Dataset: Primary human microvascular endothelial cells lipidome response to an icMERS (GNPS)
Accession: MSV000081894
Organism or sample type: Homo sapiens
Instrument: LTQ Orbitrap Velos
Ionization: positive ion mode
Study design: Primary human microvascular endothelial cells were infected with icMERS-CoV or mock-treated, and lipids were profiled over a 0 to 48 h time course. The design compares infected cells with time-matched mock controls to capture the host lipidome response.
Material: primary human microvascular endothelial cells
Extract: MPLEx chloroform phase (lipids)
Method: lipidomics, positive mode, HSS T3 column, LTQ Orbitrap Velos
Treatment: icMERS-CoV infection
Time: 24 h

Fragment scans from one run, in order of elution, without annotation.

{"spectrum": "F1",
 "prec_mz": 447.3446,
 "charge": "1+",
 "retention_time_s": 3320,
 "ions": [[85.112,24],[141.126,83],[149.035,6],[287.980,4],[289.174,100],[307.199,32]]}

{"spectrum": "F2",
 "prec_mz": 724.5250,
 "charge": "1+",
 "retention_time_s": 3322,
 "ions": [[361.342,29],[364.256,100],[706.557,15]]}

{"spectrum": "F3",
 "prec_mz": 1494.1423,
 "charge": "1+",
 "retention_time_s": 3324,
 "ions": [[734.591,93],[748.603,14],[760.592,100],[774.614,14],[917.752,5],[943.643,6],[1435.034,5]]}

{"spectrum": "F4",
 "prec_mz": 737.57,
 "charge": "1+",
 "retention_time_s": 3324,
 "ions": [[124.999,4],[184.073,100],[185.076,34],[186.077,27],[187.081,4]]}

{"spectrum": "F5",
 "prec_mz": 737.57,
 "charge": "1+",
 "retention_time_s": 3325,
 "ions": [[184.075,100],[185.059,45],[186.065,32],[187.040,4]]}

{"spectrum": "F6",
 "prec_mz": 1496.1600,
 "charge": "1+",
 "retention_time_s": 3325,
 "ions": [[734.653,59],[735.629,96],[736.610,49],[748.615,8],[749.632,15],[750.631,8],[760.674,59],[761.659,100],[762.625,57],[774.685,7],[775.670,15],[776.662,9],[917.709,3],[918.713,6],[919.765,4],[944.666,7],[945.702,5],[1437.093,9]]}

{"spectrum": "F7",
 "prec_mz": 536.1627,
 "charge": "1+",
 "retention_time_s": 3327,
 "ions": [[147.065,15],[149.045,45],[167.055,5],[221.084,13],[223.063,10],[239.094,3],[281.050,100],[299.061,65],[326.965,13],[341.017,15],[344.976,14],[359.028,10],[415.036,50],[503.106,3]]}

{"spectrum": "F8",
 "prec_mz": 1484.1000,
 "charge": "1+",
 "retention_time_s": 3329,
 "ions": [[716.618,12],[717.957,8],[718.596,100],[719.504,5],[721.838,3],[732.590,20],[735.726,4],[737.533,6],[740.718,4],[748.701,6],[749.725,4],[750.667,5],[760.723,5],[766.729,76],[768.605,30],[780.640,11],[793.355,3],[806.773,3],[807.734,5],[901.654,4],[949.763,14],[1425.143,5]]}

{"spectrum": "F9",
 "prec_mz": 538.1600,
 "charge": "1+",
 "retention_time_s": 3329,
 "ions": [[147.065,28],[149.044,80],[150.043,10],[151.041,18],[167.055,8],[221.084,16],[223.065,12],[281.050,82],[282.051,37],[283.048,100],[299.061,55],[300.061,25],[301.058,62],[326.964,10],[328.962,23],[341.017,8],[343.014,20],[344.975,10],[346.973,28],[361.025,12],[416.036,8],[417.034,58]]}

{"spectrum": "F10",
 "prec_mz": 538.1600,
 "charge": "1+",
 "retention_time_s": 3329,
 "ions": [[281.062,7],[282.074,4],[283.049,9],[505.127,34],[521.084,100]]}

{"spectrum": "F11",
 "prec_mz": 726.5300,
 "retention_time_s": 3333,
 "ions": [[361.322,17],[362.343,29],[363.385,23],[364.345,79],[365.303,100],[366.286,51],[585.612,9],[707.629,8],[708.622,36]]}

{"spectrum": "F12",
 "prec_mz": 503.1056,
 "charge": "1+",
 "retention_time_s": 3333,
 "ions": [[147.065,37],[149.044,100],[167.055,12],[221.084,24],[239.094,6],[281.050,81],[299.061,51],[324.988,5],[326.965,33],[341.016,12],[344.976,39],[359.027,10],[399.006,3],[415.034,8]]}

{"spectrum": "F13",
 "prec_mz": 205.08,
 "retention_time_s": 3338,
 "ions": [[100.071,43],[134.094,38],[171.114,34],[179.000,58],[181.099,35],[192.980,100],[194.995,90],[203.000,61]]}

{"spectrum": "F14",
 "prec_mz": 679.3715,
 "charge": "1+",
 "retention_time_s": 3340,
 "ions": [[305.345,15],[322.009,39],[323.333,88],[623.406,18],[660.705,7],[662.286,100]]}

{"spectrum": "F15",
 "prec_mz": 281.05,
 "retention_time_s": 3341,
 "ions": [[265.019,3],[281.050,100]]}

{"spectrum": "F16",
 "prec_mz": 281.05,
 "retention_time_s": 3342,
 "ions": [[115.060,5],[133.176,7],[149.097,17],[150.185,20],[151.138,10],[179.200,4],[185.205,7],[197.174,6],[205.171,25],[206.133,48],[207.088,100],[217.177,6],[221.241,12],[253.034,4],[263.249,45],[264.212,5]]}

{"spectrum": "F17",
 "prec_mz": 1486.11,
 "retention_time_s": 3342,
 "ions": [[717.733,3],[718.769,87],[719.810,3],[732.810,11],[767.907,5],[768.692,100],[769.768,5],[782.743,17],[892.778,3],[901.839,4],[949.811,3],[951.875,8],[1427.333,8]]}

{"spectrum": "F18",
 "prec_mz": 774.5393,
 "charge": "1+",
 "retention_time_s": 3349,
 "ions": [[385.290,32],[390.269,100],[633.561,5],[756.589,15]]}

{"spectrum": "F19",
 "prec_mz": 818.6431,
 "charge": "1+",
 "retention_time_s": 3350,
 "ions": [[184.106,100],[552.372,9],[633.694,40],[677.644,78],[758.747,4],[759.638,15],[760.705,17]]}

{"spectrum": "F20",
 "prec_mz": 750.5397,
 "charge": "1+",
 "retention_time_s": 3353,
 "ions": [[361.333,22],[364.286,71],[387.344,32],[390.314,100],[609.590,15],[732.629,26]]}

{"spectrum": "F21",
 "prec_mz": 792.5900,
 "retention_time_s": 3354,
 "ions": [[184.030,55],[526.324,5],[606.589,5],[607.579,20],[651.534,100],[732.528,4],[734.551,5]]}

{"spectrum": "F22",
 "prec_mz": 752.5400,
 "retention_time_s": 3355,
 "ions": [[361.293,13],[362.269,23],[363.304,17],[364.259,45],[365.285,65],[366.291,28],[387.358,13],[388.312,24],[389.329,20],[390.299,68],[391.295,100],[392.307,64],[583.549,3],[609.560,4],[610.641,5],[611.598,33],[734.605,49],[735.671,6]]}

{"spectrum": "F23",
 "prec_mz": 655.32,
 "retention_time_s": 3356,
 "ions": [[263.269,6],[281.222,57],[339.956,19],[341.355,5],[599.572,6],[636.759,9],[638.178,100]]}

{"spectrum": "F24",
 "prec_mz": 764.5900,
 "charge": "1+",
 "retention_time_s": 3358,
 "ions": [[124.999,4],[184.073,100],[185.076,42],[186.077,44],[187.081,10]]}

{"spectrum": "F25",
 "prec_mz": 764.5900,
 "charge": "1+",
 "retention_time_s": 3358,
 "ions": [[184.041,100],[185.059,57],[186.079,63],[187.063,14],[721.584,3]]}

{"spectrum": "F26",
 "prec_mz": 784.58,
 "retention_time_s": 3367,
 "ions": [[184.086,75],[600.602,16],[601.566,7],[723.760,13],[724.630,100],[725.594,54]]}

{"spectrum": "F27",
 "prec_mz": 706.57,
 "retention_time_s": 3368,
 "ions": [[184.099,100],[266.305,33]]}

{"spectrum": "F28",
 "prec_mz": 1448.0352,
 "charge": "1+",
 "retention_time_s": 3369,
 "ions": [[361.215,7],[364.236,22],[583.476,10],[706.607,4],[724.537,100],[946.742,22]]}

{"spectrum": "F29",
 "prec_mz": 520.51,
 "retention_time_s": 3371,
 "ions": [[252.268,11],[264.268,100],[282.279,20],[502.497,3],[520.506,7]]}

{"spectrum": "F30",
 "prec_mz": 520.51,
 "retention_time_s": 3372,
 "ions": [[256.270,4],[264.277,100],[282.263,10],[490.482,15],[502.490,91]]}

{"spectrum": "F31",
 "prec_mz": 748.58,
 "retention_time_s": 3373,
 "ions": [[184.090,100],[364.253,34],[385.273,13],[704.508,6],[705.479,7],[730.600,7]]}

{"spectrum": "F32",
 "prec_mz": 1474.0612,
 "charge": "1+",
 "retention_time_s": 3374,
 "ions": [[361.299,50],[364.408,35],[387.245,12],[390.353,42],[553.354,11],[583.735,10],[706.685,69],[712.651,18],[724.621,100],[730.770,12],[733.005,12],[749.724,22],[750.620,77],[767.854,14],[768.836,24],[782.652,19],[824.517,9],[871.554,9],[895.892,11],[973.004,42],[1333.403,23],[1372.139,14]]}

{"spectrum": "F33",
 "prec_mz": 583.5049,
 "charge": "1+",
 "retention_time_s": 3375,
 "ions": [[189.204,3],[201.216,3],[203.222,8],[267.265,3],[269.253,15],[271.226,3],[277.338,5],[279.295,67],[285.309,7],[369.371,3],[425.485,4],[471.367,6],[491.597,11],[509.567,6],[527.424,100],[528.165,5],[565.608,28],[566.680,4]]}

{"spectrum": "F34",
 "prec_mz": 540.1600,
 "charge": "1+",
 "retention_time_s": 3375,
 "ions": [[147.065,16],[149.044,51],[149.062,13],[150.043,12],[151.041,39],[223.080,14],[281.050,23],[282.050,24],[283.047,100],[284.048,32],[285.044,35],[299.061,18],[300.061,16],[301.058,62],[302.058,24],[303.056,31],[343.014,14],[345.014,11],[348.971,11],[417.033,26],[418.034,24],[419.031,72]]}

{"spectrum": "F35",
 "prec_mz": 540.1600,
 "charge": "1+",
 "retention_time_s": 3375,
 "ions": [[283.088,8],[284.123,3],[285.092,3],[506.183,3],[507.163,34],[523.146,100]]}

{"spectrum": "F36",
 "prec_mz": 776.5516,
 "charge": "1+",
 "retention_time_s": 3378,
 "ions": [[387.335,38],[390.253,100],[391.073,5],[591.575,4],[635.532,23],[758.614,15]]}

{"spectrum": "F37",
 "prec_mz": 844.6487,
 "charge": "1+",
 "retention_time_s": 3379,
 "ions": [[184.074,11],[658.928,5],[659.718,100],[703.674,9],[785.763,6],[786.747,16]]}

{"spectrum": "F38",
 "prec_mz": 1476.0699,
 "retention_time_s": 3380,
 "ions": [[365.323,10],[583.584,9],[690.918,25],[706.591,14],[716.687,65],[718.892,11],[724.575,12],[725.661,13],[730.774,14],[732.510,25],[742.711,11],[744.724,25],[752.715,29],[756.840,7],[760.767,100],[770.016,7],[786.804,12],[801.943,11],[872.757,10],[943.214,11],[943.907,10],[953.892,9]]}

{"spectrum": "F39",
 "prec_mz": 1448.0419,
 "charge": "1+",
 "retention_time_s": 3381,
 "ions": [[361.303,10],[362.305,6],[364.165,31],[365.310,14],[583.484,9],[584.531,8],[585.542,11],[700.554,10],[706.551,7],[707.440,4],[724.506,71],[725.523,100],[726.540,63],[750.573,20],[946.716,8],[947.766,20],[948.776,24],[972.797,3]]}

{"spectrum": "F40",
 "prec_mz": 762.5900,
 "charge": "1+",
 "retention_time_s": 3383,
 "ions": [[184.069,100],[185.081,28],[186.059,12]]}

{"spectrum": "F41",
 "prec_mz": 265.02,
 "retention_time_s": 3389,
 "ions": [[248.988,3],[265.019,100]]}

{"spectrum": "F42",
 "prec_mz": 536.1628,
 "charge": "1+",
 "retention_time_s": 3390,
 "ions": [[147.065,16],[149.044,43],[167.055,5],[221.084,13],[223.063,10],[225.042,3],[239.094,4],[281.050,100],[299.061,64],[326.965,13],[341.016,15],[344.975,15],[359.027,9],[415.035,49]]}

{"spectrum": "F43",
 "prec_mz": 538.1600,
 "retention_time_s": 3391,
 "ions": [[147.065,22],[149.044,59],[151.041,14],[167.055,7],[221.084,13],[223.066,10],[225.058,7],[281.050,79],[282.051,38],[283.047,93],[299.061,54],[300.061,22],[301.058,58],[328.962,8],[341.016,9],[343.014,18],[346.973,13],[361.025,13],[415.034,13],[416.036,14],[417.033,100],[505.104,16]]}

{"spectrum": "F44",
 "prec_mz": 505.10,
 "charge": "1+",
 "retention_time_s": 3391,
 "ions": [[147.065,31],[149.044,100],[149.062,13],[150.043,10],[151.041,30],[163.015,12],[221.083,19],[223.081,11],[265.271,12],[281.050,40],[282.051,18],[283.048,48],[299.062,34],[300.062,11],[301.058,27],[326.962,13],[328.962,32],[343.016,13],[344.975,13],[346.972,33],[417.034,22],[445.270,26]]}

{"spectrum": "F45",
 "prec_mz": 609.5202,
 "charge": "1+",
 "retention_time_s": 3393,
 "ions": [[175.125,7],[201.150,8],[203.106,15],[261.257,7],[267.219,8],[269.172,23],[279.271,86],[285.199,23],[287.279,16],[303.346,7],[305.250,71],[311.286,9],[355.054,27],[517.582,20],[535.572,13],[551.525,8],[552.461,9],[553.371,53],[554.462,8],[573.524,7],[591.470,100],[592.520,24]]}

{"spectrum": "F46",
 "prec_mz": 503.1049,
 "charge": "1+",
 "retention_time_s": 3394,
 "ions": [[110.060,4],[147.065,35],[149.044,100],[167.055,11],[221.084,28],[225.042,3],[236.201,11],[239.094,7],[264.268,95],[265.271,19],[281.050,97],[299.061,64],[326.965,30],[341.017,20],[344.975,37],[359.028,15],[376.320,14],[415.035,52]]}

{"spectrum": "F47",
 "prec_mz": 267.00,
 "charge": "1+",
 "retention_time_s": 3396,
 "ions": [[94.860,89],[162.161,92],[173.958,100],[206.817,77]]}

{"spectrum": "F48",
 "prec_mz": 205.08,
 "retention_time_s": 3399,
 "ions": [[103.987,100],[108.010,84]]}

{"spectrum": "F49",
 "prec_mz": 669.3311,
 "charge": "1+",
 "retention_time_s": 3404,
 "ions": [[277.349,10],[295.263,69],[339.994,24],[650.481,4],[652.205,100]]}

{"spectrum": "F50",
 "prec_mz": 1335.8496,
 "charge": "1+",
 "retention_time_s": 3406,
 "ions": [[416.471,21],[626.489,25],[628.822,69],[675.592,19],[760.771,29],[770.773,20],[786.748,88],[787.902,44],[795.786,24],[798.694,74],[810.915,53],[811.958,41],[812.843,100],[970.633,44],[975.875,31],[1031.767,19],[1115.061,30],[1133.100,53],[1275.862,27],[1291.656,19],[1308.530,19],[1318.220,56]]}

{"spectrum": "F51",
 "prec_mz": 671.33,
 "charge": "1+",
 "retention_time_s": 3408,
 "ions": [[277.338,6],[278.330,4],[295.305,46],[296.326,19],[340.022,9],[341.040,6],[342.014,16],[653.763,44],[654.429,100]]}

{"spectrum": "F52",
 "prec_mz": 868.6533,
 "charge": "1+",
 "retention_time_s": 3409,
 "ions": [[311.271,6],[369.398,9],[504.463,4],[683.696,100],[809.683,5],[810.693,65],[850.770,7],[851.879,13]]}

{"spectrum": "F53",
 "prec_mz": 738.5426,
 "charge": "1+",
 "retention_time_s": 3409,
 "ions": [[91.054,11],[93.069,10],[95.085,15],[105.069,11],[107.085,12],[109.101,7],[117.069,7],[119.085,20],[121.101,12],[129.054,15],[131.085,9],[133.101,14],[135.117,7],[147.116,8],[171.117,8],[184.073,8],[203.179,23],[269.225,8],[280.299,29],[361.273,100],[378.276,44],[389.304,21]]}

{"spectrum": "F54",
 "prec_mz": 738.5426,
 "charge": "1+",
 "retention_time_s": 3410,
 "ions": [[350.297,8],[361.310,26],[378.298,100],[389.337,4],[390.299,3],[720.639,19]]}

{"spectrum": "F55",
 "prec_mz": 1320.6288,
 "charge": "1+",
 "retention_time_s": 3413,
 "ions": [[367.292,7],[611.615,21],[629.792,43],[630.691,42],[631.894,30],[669.865,9],[761.931,15],[783.017,10],[791.830,25],[793.790,16],[810.795,72],[811.752,87],[832.444,7],[833.496,6],[953.708,8],[954.877,17],[955.879,36],[1115.994,34],[1116.946,61],[1117.950,100],[1217.310,7],[1302.993,18]]}

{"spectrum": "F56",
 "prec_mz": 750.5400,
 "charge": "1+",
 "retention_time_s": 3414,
 "ions": [[91.054,5],[93.069,5],[95.085,5],[105.069,4],[107.085,4],[119.085,7],[121.101,3],[129.054,4],[131.085,4],[133.101,4],[145.101,3],[184.073,100],[185.076,21],[186.077,7],[203.179,6],[266.283,6],[292.299,6],[359.257,3],[361.273,28],[364.260,10],[387.288,46],[390.276,11]]}

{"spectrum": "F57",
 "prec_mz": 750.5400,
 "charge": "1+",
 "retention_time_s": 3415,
 "ions": [[184.096,15],[185.078,3],[359.317,3],[361.305,24],[364.309,79],[387.360,31],[390.315,100],[392.342,13],[609.597,6],[732.652,31]]}

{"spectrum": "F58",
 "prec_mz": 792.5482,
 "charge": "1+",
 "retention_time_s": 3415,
 "ions": [[91.054,8],[93.069,5],[95.085,11],[97.101,4],[105.069,6],[107.085,3],[109.101,7],[117.069,6],[119.085,7],[123.116,4],[129.069,4],[131.085,8],[133.101,5],[145.101,5],[159.116,4],[184.073,78],[267.267,4],[341.304,10],[354.278,6],[385.272,5],[607.555,4],[651.532,100]]}

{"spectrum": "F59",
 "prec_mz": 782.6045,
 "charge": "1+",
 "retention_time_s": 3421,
 "ions": [[184.075,100],[599.522,16],[641.615,27],[723.514,99]]}

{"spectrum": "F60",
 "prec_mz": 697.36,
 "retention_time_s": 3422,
 "ions": [[283.256,80],[284.243,21],[305.210,11],[323.403,79],[340.032,21],[424.382,30],[452.351,35],[523.530,10],[566.619,13],[573.563,31],[580.770,9],[599.584,57],[639.664,15],[640.532,12],[641.470,36],[652.030,9],[653.649,15],[661.719,11],[662.652,9],[678.935,35],[679.677,100],[680.475,99]]}

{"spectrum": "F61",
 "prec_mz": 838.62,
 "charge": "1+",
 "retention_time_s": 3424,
 "ions": [[184.062,100],[185.071,22],[186.126,8],[653.665,17]]}

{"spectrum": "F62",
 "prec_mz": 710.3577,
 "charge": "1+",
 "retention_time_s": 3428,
 "ions": [[184.236,14],[264.329,33],[267.305,22],[283.341,59],[297.342,26],[379.406,13],[421.419,12],[465.384,12],[530.523,57],[548.552,23],[557.670,16],[587.581,25],[591.736,18],[652.507,13],[653.594,23],[654.671,42],[664.610,13],[667.571,49],[674.654,13],[691.796,15],[692.821,100],[693.774,32]]}

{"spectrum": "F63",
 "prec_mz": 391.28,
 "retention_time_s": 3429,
 "ions": [[71.074,16],[113.120,28],[149.026,100],[167.016,22],[260.967,15],[279.080,87],[373.406,9]]}
